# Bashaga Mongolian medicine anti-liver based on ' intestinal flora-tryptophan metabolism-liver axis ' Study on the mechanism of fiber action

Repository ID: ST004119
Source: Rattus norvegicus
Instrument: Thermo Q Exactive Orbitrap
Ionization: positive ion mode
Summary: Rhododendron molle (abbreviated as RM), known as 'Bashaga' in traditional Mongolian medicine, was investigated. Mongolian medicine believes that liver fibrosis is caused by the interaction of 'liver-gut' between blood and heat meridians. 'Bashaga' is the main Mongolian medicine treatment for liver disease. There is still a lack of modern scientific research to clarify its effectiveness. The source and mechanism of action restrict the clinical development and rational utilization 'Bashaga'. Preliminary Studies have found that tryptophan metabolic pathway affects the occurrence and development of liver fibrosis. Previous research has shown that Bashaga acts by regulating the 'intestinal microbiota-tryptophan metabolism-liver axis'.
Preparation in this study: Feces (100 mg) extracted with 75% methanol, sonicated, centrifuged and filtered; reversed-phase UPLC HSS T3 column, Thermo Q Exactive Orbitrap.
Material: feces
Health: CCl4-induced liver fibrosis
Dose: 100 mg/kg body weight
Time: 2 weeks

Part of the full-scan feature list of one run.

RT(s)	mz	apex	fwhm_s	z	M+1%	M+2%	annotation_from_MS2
686	413.341	6.5e6	6	1	32	-
686	540.374	4.0e6	6	2	55	-
686	542.852	3.3e6	9	2	48	-
686	760.577	3.1e6	15	1	40	-
686	364.321	2.4e6	6	1	31	-
688	335.255	8.7e6	9	1	19	-
688	672.525	6.2e6	9	1	35	-
688	716.551	5.2e6	9	1	39	-
688	313.273	4.5e6	9	1	22	-
688	520.838	3.3e6	9	2	54	-
688	518.361	3.1e6	9	2	56	-
691	628.499	5.9e6	11	1	33	8
691	641.434	2.6e6	9	2	76	-
693	619.421	3.3e6	9	2	73	-
693	621.898	2.6e6	9	2	70	-
695	575.395	9.3e6	6	2	63	-
695	597.408	6.5e6	9	2	76	-
695	599.885	4.3e6	9	2	60	-
695	584.473	3.4e6	11	1	34	-
695	842.582	2.4e6	9	1	46	-
697	328.321	1.7e7	8	1	22	-
697	553.382	7.8e6	8	2	66	-
697	555.859	6.9e6	8	2	65	-
697	446.339	6.8e6	8	1	33	-
697	577.872	5.4e6	8	2	65	-
697	540.447	3.3e6	8	1	32	-
699	468.321	8.0e6	11	1	30	5
699	533.846	6.3e6	8	2	62	-
699	531.369	5.5e6	8	2	60	-
699	284.295	5.0e6	8	1	15	-
699	536.324	2.4e6	6	2	58	-
701	411.362	6.3e7	8	1	31	5	C29H47O+
701	308.294	9.9e6	8	1	23	-
701	393.351	9.6e6	8	1	34	-
701	217.195	3.6e6	8	-	-	-	C16H25+
701	511.833	3.1e6	8	2	67	-
701	509.356	3.0e6	8	2	42	-
701	189.164	2.7e6	8	-	-	-
703	485.360	1.8e7	9	1	33	6
703	427.357	1.4e7	9	1	31	-
703	956.651	5.6e6	9	1	55	16
703	961.606	4.9e6	9	1	50	16
705	912.624	5.8e6	11	1	50	15
705	868.598	5.8e6	9	1	48	15
705	873.553	5.1e6	9	1	48	16
705	917.580	4.7e6	9	1	55	17
708	824.571	6.4e6	9	1	41	13
708	829.527	5.2e6	9	1	46	-
708	362.305	2.7e6	9	-	-	-	C23H40NO2+
708	533.384	2.4e6	9	2	65	-
710	403.357	4.5e6	9	1	26	-	C27H47O2+
710	780.546	3.8e6	9	1	44	-
710	785.501	3.7e6	9	1	46	-
710	741.475	3.0e6	9	1	44	-
710	511.372	2.5e6	9	2	55	-
710	736.520	2.5e6	9	-	-	-
712	445.367	5.8e6	11	1	33	5	C29H49O3+
712	338.341	4.7e6	15	1	21	-	C22H43NO [M+H]+
712	378.336	4.0e6	9	1	24	-	C24H44NO2+
714	406.329	6.6e6	15	1	29	3
714	872.629	4.8e6	9	1	43	-
714	483.381	3.6e6	9	1	36	-
714	916.656	3.3e6	9	1	55	-
716	409.346	2.9e7	9	1	31	4	C29H45O+
716	427.357	2.7e7	9	1	31	-	C29H47O2+
716	828.603	5.4e6	6	1	45	16
716	833.558	2.6e6	6	1	37	-
716	245.190	2.6e6	9	1	19	-	C17H25O+
718	784.576	6.0e6	6	1	42	-
718	789.532	2.6e6	6	1	50	-
720	740.551	3.9e6	9	1	47	-
723	429.372	2.6e7	13	-	-	-
723	430.379	1.7e7	15	1	23	3
723	340.284	4.2e6	9	1	17	-	C20H38NO3+
723	696.524	4.2e6	9	1	33	-
723	615.459	3.2e6	17	1	33	-
725	652.499	2.7e6	9	1	35	-
727	481.350	4.6e6	9	1	26	-
727	525.376	3.5e6	6	1	32	-
727	564.447	3.5e6	6	1	29	-
727	608.473	3.0e6	9	1	31	-
727	569.402	2.8e6	6	-	-	-
727	520.421	2.7e6	6	-	-	-
729	437.323	4.5e6	9	1	24	-
729	110.020	4.5e6	24	-	-	-
729	617.474	3.6e6	9	1	35	-
731	459.347	1.1e7	9	1	42	9	C29H47O4+
731	482.337	3.1e6	9	-	-	-
736	433.285	1.9e7	6	1	31	5
736	432.277	4.5e6	6	-	-	-
736	417.253	2.5e6	6	1	27	-
738	346.310	3.5e6	6	-	-	-
742	141.983	5.6e6	9	-	-	-
744	130.159	1.4e8	71	-	-	-	C8H20N+
744	112.018	6.5e6	30	-	-	-
746	465.370	7.9e6	9	1	37	8
746	407.367	6.7e6	11	1	31	-	C30H47+
746	416.364	4.8e6	15	1	34	-
751	284.295	8.4e7	9	1	19	2
751	312.326	3.3e6	9	1	20	-
751	411.362	2.6e6	11	1	36	-	C29H47O+
755	112.018	7.0e6	13	-	-	-
755	141.983	6.4e6	11	-	-	-
755	107.967	3.6e6	45	-	-	-
757	298.310	3.4e6	6	-	-	-	C19H40NO+
761	310.310	5.6e6	11	1	23	-
768	425.378	2.4e6	9	1	26	-	C30H49O+
774	131.162	1.4e7	11	-	-	-
